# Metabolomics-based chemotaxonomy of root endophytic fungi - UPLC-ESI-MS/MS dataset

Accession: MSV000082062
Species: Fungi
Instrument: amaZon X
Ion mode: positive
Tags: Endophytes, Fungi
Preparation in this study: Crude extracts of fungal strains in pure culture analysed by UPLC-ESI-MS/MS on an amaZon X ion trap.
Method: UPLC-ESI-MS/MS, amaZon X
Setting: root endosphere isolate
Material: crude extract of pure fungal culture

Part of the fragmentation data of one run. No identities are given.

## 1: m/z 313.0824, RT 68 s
# peak_mz,I(rel)
109.1269,0.321
123.1583,0.455
134.9700,0.230
145.0842,0.325
150.9594,0.213
157.1553,0.343
172.1525,0.421
173.1158,0.220
187.0366,0.225
191.0934,0.423
197.1128,0.246
198.8047,0.254
209.1342,0.336
212.1781,0.226
219.1288,0.320
225.9769,0.242
237.1667,1.000
238.2442,0.614
239.1792,0.356
247.1217,0.236
249.0100,0.282
251.1190,0.365
251.9896,0.456
253.1598,0.438
254.0324,0.352
255.2098,0.228
257.1551,0.488
257.3235,0.260
277.0175,0.393
282.9545,0.282
293.0411,0.404
293.9432,0.480
294.9017,0.299
295.1429,0.806
296.0969,0.214
297.1668,0.308

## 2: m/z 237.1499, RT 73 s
# peak_mz,I(rel)
102.0952,0.029
108.0567,0.061
118.0422,1.000
149.9690,0.102
175.1561,0.027
177.0332,0.070
177.9807,0.032
195.0138,0.185
219.0415,0.035

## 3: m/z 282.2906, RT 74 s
# peak_mz,I(rel)
109.1408,0.098
114.0473,0.051
123.1301,0.051
125.1090,0.036
128.0750,0.070
135.1300,0.211
137.0819,0.067
138.1007,0.070
139.1199,0.044
142.1226,0.032
149.1137,0.121
151.1361,0.097
163.1559,0.183
166.9336,0.036
175.0917,0.032
177.1346,0.156
184.1399,0.042
191.0996,0.069
209.1650,0.084
217.2031,0.060
226.0884,0.234
231.0533,0.044
237.0478,0.110
240.0834,0.077
245.0414,0.099
245.2627,0.044
246.1835,0.044
247.1854,1.000
248.1887,0.103
263.0898,0.263
263.2468,0.038
263.8825,0.049
264.8031,0.032
265.2475,0.598
266.1671,0.095
275.0844,0.052

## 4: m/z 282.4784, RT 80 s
# peak_mz,I(rel)
121.1185,0.108
123.1346,0.034
137.1342,0.064
139.0475,0.061
142.1016,0.073
147.0402,0.037
149.1574,0.200
157.1880,0.041
162.9981,0.082
163.1945,0.091
164.0843,0.031
165.1517,0.040
166.1497,0.046
167.0110,0.041
171.0533,0.058
175.0551,0.049
177.1495,0.063
179.0552,0.050
181.0951,0.066
191.1590,0.076
197.0413,0.057
205.1607,0.034
224.9300,0.032
226.0329,0.165
226.2451,0.044
227.1038,0.045
237.0308,0.147
239.1055,0.038
245.2091,0.105
247.2268,1.000
248.2188,0.074
259.0219,0.037
263.1436,0.182
264.1329,0.039
265.2307,0.812
266.3192,0.134

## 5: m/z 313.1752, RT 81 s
# peak_mz,I(rel)
109.0473,0.774
122.9613,0.243
123.1590,0.328
133.0672,0.375
134.9845,0.478
145.0708,0.287
147.0009,0.337
149.1482,0.442
151.0999,0.301
153.1975,0.214
157.0710,0.427
167.0215,0.231
173.1782,0.245
177.1348,0.329
187.8966,0.313
195.9148,0.243
201.1778,0.248
221.1781,0.243
225.9906,0.206
231.0851,0.319
237.1400,0.411
238.9560,0.326
239.1212,0.278
247.2731,0.343
256.0850,0.284
257.1870,0.537
258.1104,0.433
272.7718,0.220
276.2706,0.337
293.2143,0.585
294.0776,0.533
294.3426,0.349
295.0662,1.000
296.0225,0.537
297.1425,0.383
307.7742,0.401

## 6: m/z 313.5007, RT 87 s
# peak_mz,I(rel)
103.1283,0.195
107.0529,0.133
109.0997,0.361
123.0569,0.223
145.0219,0.160
149.0897,0.417
150.0840,0.130
151.1789,0.176
172.0931,0.150
200.8348,0.153
204.8966,0.162
213.1158,0.134
238.1888,0.189
239.1916,0.261
240.2412,0.143
250.9323,0.182
253.0220,0.140
253.9155,0.320
257.2536,0.778
258.0212,0.144
265.9798,0.386
267.0755,0.194
271.9470,0.562
275.9905,0.213
276.2467,0.227
279.0881,0.182
290.8662,0.166
294.1084,0.303
294.3658,0.279
295.0972,0.450
296.1072,0.480
296.7782,0.368
297.1462,1.000
297.9567,0.134
310.8342,0.142
311.7788,0.250

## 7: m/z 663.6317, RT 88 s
# peak_mz,I(rel)
315.1468,0.022
334.0533,0.022
336.0848,0.029
495.2473,0.242
496.2619,0.229
496.5558,0.045
497.2542,0.082
499.0842,0.033
533.0531,0.027
544.9634,0.023
551.2948,0.909
552.2083,0.298
552.3209,0.052
552.5621,0.036
553.2946,0.027
576.9289,0.041
584.8896,0.023
602.8237,0.031
603.1064,0.031
607.3068,1.000
607.8702,0.026
608.3076,0.290
608.7262,0.037
609.2863,0.034
610.7717,0.029
616.0309,0.035
616.9792,0.046
618.1788,0.034
618.6375,0.047
631.6783,0.026
635.0387,0.022
640.6727,0.047
643.9479,0.028
644.1914,0.038
646.5532,0.038
647.4382,0.024

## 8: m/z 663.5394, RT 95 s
# peak_mz,I(rel)
318.0558,0.026
335.0991,0.024
406.9910,0.027
495.2282,0.156
496.2340,0.186
497.1994,0.036
551.3131,0.652
551.6659,0.028
552.2610,0.250
552.4019,0.044
553.3259,0.046
583.9592,0.023
591.9553,0.045
592.8969,0.020
598.8657,0.022
601.0499,0.022
602.7538,0.034
603.8493,0.025
607.3231,1.000
607.4601,0.144
607.7511,0.043
608.3251,0.235
616.7299,0.058
617.4446,0.020
618.9417,0.030
628.9315,0.022
643.5779,0.021
643.8220,0.027
644.6663,0.047
645.1033,0.022
646.1260,0.041
661.7111,0.036

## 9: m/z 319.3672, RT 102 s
# peak_mz,I(rel)
156.1617,0.031
182.0207,0.026
187.0679,0.042
198.9906,0.020
203.0336,0.063
204.9704,0.051
211.0543,0.211
215.0524,0.031
217.0094,0.052
231.0495,0.223
231.9888,0.024
233.1613,0.031
235.1005,0.021
241.0024,0.059
242.1387,0.047
245.0150,0.029
247.1053,0.037
248.8910,0.064
255.0398,0.044
257.1486,0.160
258.1520,0.025
265.1208,0.144
266.9825,0.122
268.0356,0.047
283.0969,0.568
284.0843,0.068
299.0875,0.028
300.2019,0.118
301.0736,1.000
301.9251,0.029
302.1336,0.176
303.1982,0.033
313.0639,0.026

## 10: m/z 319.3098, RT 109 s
# peak_mz,I(rel)
188.9905,0.020
211.0369,0.125
212.0715,0.044
215.0464,0.024
217.0934,0.032
226.2093,0.020
231.0235,0.095
233.0228,0.021
235.0546,0.025
240.9507,0.065
246.9911,0.039
249.0621,0.077
253.0940,0.024
254.1474,0.021
257.0874,0.028
265.0442,0.048
267.1018,0.063
275.1685,0.064
283.0761,0.458
284.1721,0.056
299.2339,0.090
300.1811,0.052
301.1114,1.000
302.1092,0.078

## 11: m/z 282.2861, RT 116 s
# peak_mz,I(rel)
111.0867,0.139
114.0874,0.057
115.0631,0.082
121.1266,0.085
123.1410,0.088
124.9164,0.056
128.1525,0.085
135.1361,0.156
137.0639,0.146
149.1917,0.197
151.0436,0.132
153.0990,0.072
155.0995,0.070
163.1117,0.239
165.1627,0.068
167.1201,0.136
177.1818,0.074
191.0963,0.082
195.0668,0.079
205.2365,0.069
219.0272,0.098
223.2252,0.087
224.1204,0.081
224.8772,0.058
226.0637,0.279
236.9916,0.109
244.2104,0.070
245.1830,0.095
246.1482,0.059
247.2176,1.000
248.2422,0.225
263.0909,0.187
263.2578,0.106
264.2164,0.074
265.2503,0.960
266.2104,0.168

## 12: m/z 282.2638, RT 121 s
# peak_mz,I(rel)
109.0896,0.065
114.0956,0.044
121.0742,0.124
128.1006,0.042
132.9904,0.031
134.1279,0.083
135.1318,0.123
141.0814,0.045
142.1185,0.046
143.1345,0.052
149.1143,0.098
151.1828,0.030
153.0306,0.035
163.1083,0.139
165.0626,0.144
171.0216,0.041
177.1456,0.128
179.1689,0.039
189.2058,0.056
191.1852,0.088
193.0999,0.038
196.2087,0.059
198.1676,0.051
211.2625,0.033
219.1399,0.068
223.0858,0.067
226.0577,0.184
234.8286,0.037
236.9479,0.161
245.1943,0.150
247.2215,1.000
248.1395,0.086
254.9583,0.034
263.0901,0.167
265.2093,0.702
266.2784,0.068

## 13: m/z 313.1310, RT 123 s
# peak_mz,I(rel)
102.9627,0.104
111.1470,0.146
126.9597,0.175
133.1156,0.128
135.1058,0.135
139.0968,0.202
143.1156,0.229
172.1767,0.197
172.9908,0.206
173.1860,0.130
184.1227,0.099
187.0728,0.112
191.0630,0.261
193.0219,0.148
194.1848,0.141
217.0844,0.120
227.0260,0.351
237.2823,0.208
247.0217,0.152
251.1154,0.124
251.9062,0.182
253.1596,0.146
257.2487,0.315
265.1156,0.187
269.7764,0.157
273.0376,0.191
274.0219,0.174
275.0287,0.186
277.1368,0.215
283.0820,0.113
292.8356,0.171
294.2337,0.782
295.1225,1.000
296.0843,0.188
297.0508,0.298
300.9590,0.108

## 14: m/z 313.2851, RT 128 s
# peak_mz,I(rel)
123.1156,0.553
129.9590,0.140
149.1572,0.221
161.2071,0.164
163.1150,0.475
172.1625,0.142
181.1155,0.188
183.1156,0.207
194.9052,0.140
211.1161,0.235
212.0525,0.162
212.2463,0.177
215.8030,0.184
219.2721,0.136
222.1468,0.179
237.1719,0.456
239.1194,0.166
241.1813,0.246
251.0530,0.205
253.2638,0.610
254.8672,0.195
256.9152,0.273
257.2128,1.000
258.2651,0.217
277.1228,0.350
278.1978,0.176
281.9905,0.157
283.2476,0.236
288.0382,0.267
290.0850,0.198
293.1314,0.567
294.1522,0.139
295.1876,0.862
297.0489,0.587
297.2097,0.146
311.3043,0.316

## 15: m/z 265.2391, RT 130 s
# peak_mz,I(rel)
109.1495,0.195
111.1476,0.067
113.1520,0.257
114.1099,1.000
118.0781,0.191
123.0805,0.108
131.0930,0.388
132.0843,0.089
133.1109,0.122
144.9413,0.078
151.0456,0.064
155.0490,0.113
161.0460,0.142
163.1329,0.167
165.0711,0.120
175.0223,0.110
177.1060,0.176
189.1328,0.103
191.0573,0.176
205.0833,0.388
206.0878,0.998
217.1088,0.233
218.9107,0.136
223.0422,0.450
229.0992,0.122
229.9283,0.089
230.1217,0.083
236.1468,0.120
240.9594,0.093
245.1480,0.474
245.7424,0.112
246.1432,0.268
247.1708,0.783
247.9796,0.202
248.8658,0.089
263.1507,0.175

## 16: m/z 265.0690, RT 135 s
# peak_mz,I(rel)
107.1226,0.161
113.1399,0.484
114.0989,0.560
127.0534,0.099
131.1087,0.647
132.1399,0.135
133.0819,0.298
148.0811,0.098
149.1675,0.390
161.1687,0.202
165.0829,0.152
168.1253,0.277
176.1467,0.128
177.1861,0.217
190.9610,0.131
198.9905,0.083
203.8655,0.098
205.0647,0.306
206.0446,0.844
207.2406,0.090
217.1152,0.132
218.9876,0.157
219.2366,0.162
223.1178,0.397
227.0038,0.111
229.0256,0.403
231.0528,0.112
234.9384,1.000
235.1229,0.083
239.8692,0.112
245.1113,0.929
246.1104,0.658
247.1712,0.545
248.1783,0.121
259.2561,0.116
263.0539,0.079

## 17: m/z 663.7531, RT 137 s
# peak_mz,I(rel)
333.9905,0.026
391.0249,0.027
408.1120,0.048
495.2565,0.213
496.2525,0.139
529.5955,0.033
532.8668,0.036
551.2912,0.822
552.3018,0.291
553.2959,0.126
564.8397,0.036
597.9219,0.049
599.9172,0.029
603.8950,0.042
604.1401,0.025
604.7648,0.031
607.3201,1.000
608.0461,0.061
608.3402,0.238
608.5106,0.056
609.4034,0.077
610.8463,0.027
615.9752,0.025
616.7992,0.031
617.0566,0.036
617.6873,0.025
617.9464,0.075
619.0517,0.037
625.4454,0.027
627.6186,0.024
631.9037,0.024
640.2722,0.026
643.9785,0.040
644.8089,0.073
645.4207,0.045
649.0352,0.063

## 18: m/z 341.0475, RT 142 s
# peak_mz,I(rel)
132.9595,0.234
135.1469,0.281
141.9590,0.359
151.1693,0.455
164.8343,0.266
171.1111,0.479
181.0551,0.555
190.9895,0.554
203.2406,0.374
205.1780,0.232
209.1862,0.233
226.2045,0.410
227.0750,0.260
229.0533,0.625
239.0215,0.362
240.1154,0.230
245.9596,0.226
247.2001,0.577
265.2078,0.402
266.2659,0.490
279.9723,0.510
283.2386,0.352
285.2940,0.426
289.0245,0.236
293.8301,0.263
295.1528,0.565
297.1938,0.427
302.0840,0.290
315.7392,0.383
320.9940,0.318
321.2402,0.652
322.1468,0.986
323.0943,1.000
325.1077,0.474
325.7419,0.289
338.3661,0.577

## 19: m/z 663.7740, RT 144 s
# peak_mz,I(rel)
311.3344,0.037
334.0594,0.055
335.3977,0.045
495.2381,0.302
496.2068,0.167
497.3401,0.040
526.9772,0.025
546.9434,0.025
549.2610,0.028
551.2823,0.902
552.3159,0.558
553.2393,0.113
569.8342,0.033
574.0731,0.033
595.1479,0.044
597.8196,0.024
600.2439,0.033
602.9819,0.032
607.3111,1.000
607.5719,0.055
608.2390,0.213
608.4288,0.069
609.6451,0.032
615.9151,0.035
616.0897,0.029
618.1638,0.027
619.5534,0.034
628.0323,0.088
644.8072,0.042
645.0065,0.029
645.6038,0.032
646.6870,0.037
647.3795,0.026
647.6901,0.032
649.4160,0.041
653.4659,0.039

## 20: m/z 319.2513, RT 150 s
# peak_mz,I(rel)
128.0847,0.063
151.1368,0.099
180.9953,0.050
187.1298,0.046
203.0518,0.039
203.2377,0.027
203.9907,0.033
211.0905,0.049
215.1076,0.030
217.0962,0.102
227.1781,0.062
229.1181,0.045
231.0603,0.423
232.0674,0.057
233.0636,0.104
234.0805,0.065
241.0572,0.044
247.1155,0.033
249.0834,0.096
257.0857,0.049
265.1271,0.101
267.0349,0.133
267.9739,0.056
276.1155,0.036
281.0887,0.047
283.0561,0.772
284.1051,0.168
291.9590,0.040
295.8976,0.047
299.2083,0.210
299.9158,0.039
300.1373,0.118
300.3445,0.090
301.1097,1.000
302.1403,0.236
309.1140,0.065

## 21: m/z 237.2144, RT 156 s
# peak_mz,I(rel)
108.0012,0.034
118.0595,1.000
149.9875,0.105
176.0719,0.021
177.0493,0.063
177.9755,0.058
189.1601,0.033
191.0893,0.021
195.0079,0.182
219.1446,0.024

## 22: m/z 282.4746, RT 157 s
# peak_mz,I(rel)
108.0845,0.045
110.0799,0.042
111.0929,0.141
121.1322,0.038
135.0238,0.103
139.0742,0.080
141.1466,0.059
149.1269,0.240
151.0976,0.163
163.1768,0.180
167.1397,0.057
170.0921,0.052
177.1581,0.153
179.0221,0.051
181.9595,0.045
184.1618,0.040
191.1219,0.110
198.1741,0.087
205.1533,0.037
207.0744,0.036
212.2099,0.056
215.0011,0.042
218.9776,0.039
225.8905,0.130
226.0896,0.202
237.0887,0.037
239.1470,0.063
239.7424,0.037
240.2421,0.066
245.1419,0.093
247.2208,1.000
248.2909,0.106
261.8859,0.074
263.2463,0.309
264.2127,0.077
265.2063,0.902

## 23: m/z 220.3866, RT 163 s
# peak_mz,I(rel)
107.1468,0.152
108.1148,0.036
120.0196,0.023
121.0762,0.035
149.1156,0.035
151.0242,0.069
154.9588,0.035
159.0211,0.032
161.1075,0.744
162.2096,0.044
162.9941,0.065
163.1836,0.064
177.0530,0.039
177.8968,0.108
190.1470,0.024
191.1471,0.051
192.1778,0.025
201.0035,0.527
202.0892,1.000
203.0985,0.172

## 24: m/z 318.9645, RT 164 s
# peak_mz,I(rel)
151.0722,0.061
156.1306,0.110
168.8033,0.042
187.0605,0.087
189.0254,0.050
200.9668,0.042
204.9789,0.151
205.9842,0.064
206.2486,0.042
216.9259,0.049
221.0866,0.070
231.0420,0.369
232.0788,0.056
233.0166,0.083
237.1837,0.064
243.1327,0.071
245.0722,0.050
246.0531,0.049
249.0465,0.217
255.0924,0.100
257.1748,0.080
259.0084,0.067
265.1491,0.147
265.9906,0.044
267.0517,0.196
272.9841,0.049
283.0909,0.883
284.0682,0.122
291.9554,0.042
295.6827,0.065
299.0604,0.369
299.2757,0.097
300.0621,0.104
301.0492,1.000
301.9948,0.276
314.7094,0.054

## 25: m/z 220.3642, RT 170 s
# peak_mz,I(rel)
109.0529,0.226
118.1155,0.071
119.0432,0.110
130.9603,0.035
133.1634,0.189
145.0213,0.135
151.1155,0.160
159.0420,0.323
161.0467,0.269
162.1468,0.036
163.1156,0.131
177.0790,0.196
183.9907,0.125
185.9593,0.060
200.1777,0.047
200.9575,0.923
201.1219,0.091
202.0586,1.000
202.1586,0.138
203.0933,0.200
206.9577,0.048
218.8388,0.065

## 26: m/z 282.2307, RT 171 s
# peak_mz,I(rel)
114.0942,0.051
121.1278,0.066
123.0875,0.089
133.0772,0.065
135.1645,0.207
143.0941,0.054
145.0733,0.052
147.0653,0.076
149.1013,0.264
151.0108,0.106
153.1226,0.090
163.1286,0.246
167.1355,0.110
170.1997,0.059
177.0038,0.131
177.1916,0.083
184.1563,0.064
191.1353,0.171
198.2070,0.093
226.0209,0.204
227.1152,0.050
237.1493,0.065
245.1396,0.098
246.0531,0.060
247.1737,1.000
248.1673,0.242
255.1377,0.058
258.9125,0.049
259.8661,0.073
262.0554,0.062
263.1497,0.319
263.9813,0.055
264.1604,0.080
265.2009,0.808
266.1356,0.088
270.9906,0.054

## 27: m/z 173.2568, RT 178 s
# peak_mz,I(rel)
129.9588,0.460
130.9266,0.918
141.1710,0.526
149.0783,0.900
153.0675,1.000

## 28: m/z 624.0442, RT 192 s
# peak_mz,I(rel)
246.8969,0.042
308.1305,0.036
318.7098,0.036
344.1155,0.054
379.9907,0.034
405.8985,0.044
416.0460,0.069
434.0463,1.000
435.0013,0.270
490.9460,0.037
512.1793,0.057
515.9594,0.035
538.2068,0.050
559.8071,0.059
561.3347,0.042
562.5070,0.046
562.7577,0.035
564.2169,0.056
567.0034,0.054
576.7487,0.122
576.9978,0.090
577.8657,0.046
578.0714,0.074
578.9299,0.152
580.1876,0.040
585.4617,0.036
589.0089,0.038
591.7721,0.033
595.5470,0.035
602.0933,0.065
604.7735,0.035
605.5881,0.056
606.6429,0.048
611.9280,0.056
613.8385,0.036
615.6808,0.043

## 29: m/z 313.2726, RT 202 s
# peak_mz,I(rel)
103.1156,0.158
123.1305,0.294
135.0833,0.417
137.1347,0.195
144.0217,0.198
149.0380,0.584
172.2096,0.134
173.1870,0.390
205.1796,0.202
217.0663,0.132
227.0429,0.307
237.0685,0.339
239.1805,0.203
242.2467,0.149
251.8887,0.168
252.9144,0.207
257.2828,0.311
258.0370,0.228
263.9910,0.152
268.1311,0.302
269.8618,0.214
271.1345,0.633
276.8677,0.604
283.1114,0.200
284.0884,0.231
284.8079,0.205
292.7436,0.256
294.0995,0.309
295.1075,0.522
295.9621,1.000
296.3059,0.447
297.0210,0.586
297.2073,0.285
301.3045,0.336
303.0535,0.236
307.3343,0.168

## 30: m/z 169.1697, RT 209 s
# peak_mz,I(rel)
107.0222,0.336
109.0729,0.066
122.8949,0.535
131.0534,0.377
139.0840,1.000
148.8337,0.203
149.0557,0.700
149.9592,0.489

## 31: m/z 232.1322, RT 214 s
# peak_mz,I(rel)
107.9907,0.043
130.1678,0.114
140.9641,0.056
143.9545,0.082
145.0819,0.078
146.1707,0.078
155.1548,0.069
160.0836,0.028
161.0970,0.025
165.9594,0.030
173.0642,0.189
182.0533,0.044
183.0837,0.026
184.0316,0.146
187.1578,0.027
188.8648,0.031
189.1818,0.031
190.0892,1.000
194.7756,0.084
197.0530,0.039
201.0515,0.176
201.9996,0.042
203.0426,0.024
211.9747,0.069
213.0242,0.920
214.0723,0.789
214.8915,0.053
228.8036,0.024

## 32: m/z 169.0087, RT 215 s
# peak_mz,I(rel)
105.0170,0.057
106.9973,1.000
109.0822,0.246
121.0604,0.446
125.1290,0.756
144.0140,0.222
148.8960,0.077
159.0216,0.324

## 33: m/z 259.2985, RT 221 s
# peak_mz,I(rel)
111.1149,0.035
114.0182,0.055
129.1469,0.039
142.0517,0.055
152.1470,0.022
159.1463,0.021
173.1501,0.169
174.0288,0.448
177.0841,0.024
182.1155,0.060
185.1154,0.024
187.1712,0.124
195.0175,1.000
199.1104,0.036
200.9909,0.045
203.0285,0.059
208.0218,0.042
212.9681,0.025
213.1174,0.023
215.1781,0.062
221.0845,0.075
226.9563,0.032
229.8653,0.037
230.2752,0.039
231.1010,0.130
235.9297,0.068
236.9876,0.055
239.1360,0.077
240.0626,0.097
241.0846,0.236
242.8960,0.021
245.8969,0.022
256.8034,0.029

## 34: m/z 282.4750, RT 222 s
# peak_mz,I(rel)
109.0968,0.131
111.1305,0.122
114.0620,0.097
121.0769,0.075
125.1637,0.060
135.1123,0.181
137.1311,0.099
146.0367,0.055
147.0330,0.054
149.1047,0.188
150.1761,0.082
151.1244,0.082
155.9929,0.062
162.9668,0.090
170.1745,0.092
176.8985,0.053
177.1890,0.091
181.1403,0.052
185.1922,0.077
188.1089,0.078
189.0208,0.051
191.1336,0.308
205.0628,0.095
205.9806,0.062
217.1297,0.055
226.0507,0.370
237.0459,0.066
238.9468,0.099
245.1320,0.214
247.2179,1.000
248.1609,0.088
254.1190,0.050
263.1370,0.336
264.0826,0.083
265.1957,0.740
266.2577,0.105

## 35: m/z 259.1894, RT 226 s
# peak_mz,I(rel)
105.0528,0.081
108.0217,0.206
114.0528,0.149
135.1157,0.220
137.1677,0.238
143.0302,0.185
147.1157,0.221
163.0844,0.189
171.1463,0.084
174.0177,1.000
175.0374,0.208
180.1635,0.398
184.9590,0.106
195.0206,0.949
197.1326,0.399
198.0379,0.645
203.9599,0.079
205.1155,0.111
213.1760,0.147
214.0208,0.087
214.9288,0.166
218.9906,0.098
220.9283,0.122
221.2165,0.155
229.1547,0.155
230.2482,0.213
231.0613,0.150
235.7947,0.136
236.9907,0.080
239.1255,0.471
240.0931,0.916
240.9918,0.074
241.1993,0.500
243.1462,0.091
254.8654,0.135
256.2128,0.100

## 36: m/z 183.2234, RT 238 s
# peak_mz,I(rel)
132.0842,0.234
135.1198,0.138
141.9436,0.604
163.0978,1.000
163.8633,0.066
164.1475,0.128
165.1294,0.268

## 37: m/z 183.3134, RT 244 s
# peak_mz,I(rel)
122.1103,0.034
123.0967,0.591
134.9898,0.061
139.0500,0.167
140.9678,0.350
159.9595,0.257
163.1317,0.603
163.9261,0.535
165.1081,1.000

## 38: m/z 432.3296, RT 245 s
# peak_mz,I(rel)
133.1675,0.025
140.9920,0.021
171.0897,0.027
173.1497,0.025
197.1320,0.025
207.0966,0.029
209.1132,0.025
211.0231,0.027
213.0191,0.024
237.0959,0.027
263.1568,0.036
291.0870,0.023
295.1021,0.032
323.1820,0.027
327.1179,0.033
343.1558,0.034
347.1326,0.025
355.0888,0.042
361.2019,0.035
371.1602,0.024
372.0817,0.035
377.1416,0.023
379.2132,0.051
385.0743,0.027
395.0427,0.029
397.2297,0.085
403.2331,0.131
412.3055,0.033
413.2330,0.065
414.1278,0.080
414.7281,0.049
415.1907,1.000
415.7130,0.022
416.1585,0.170
430.1542,0.038
430.3734,0.061

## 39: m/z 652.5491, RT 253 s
# peak_mz,I(rel)
227.0468,0.023
244.0852,0.648
245.0904,0.108
381.2236,0.042
409.2035,0.100
428.4973,0.023
440.1916,1.000
441.1726,0.148
606.8118,0.023

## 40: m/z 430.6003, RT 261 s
# peak_mz,I(rel)
183.0897,0.117
211.2368,0.108
219.0655,0.144
227.0655,0.150
267.1569,0.226
299.0654,0.109
301.1722,0.175
310.0638,0.183
330.9540,0.117
334.1251,0.183
345.2067,0.130
355.9395,0.109
368.1033,0.113
369.0785,0.111
370.2356,0.138
383.0768,0.268
384.1146,0.164
385.1514,0.242
386.0834,0.262
387.1811,0.150
389.6885,0.167
394.1310,0.274
395.1802,0.317
398.3018,0.151
400.9663,0.121
402.2845,0.115
402.9573,0.316
404.2450,0.182
404.7604,0.249
411.2499,0.580
411.6994,0.108
412.2423,0.858
412.8421,0.112
413.2068,1.000
414.2582,0.277
415.1715,0.440
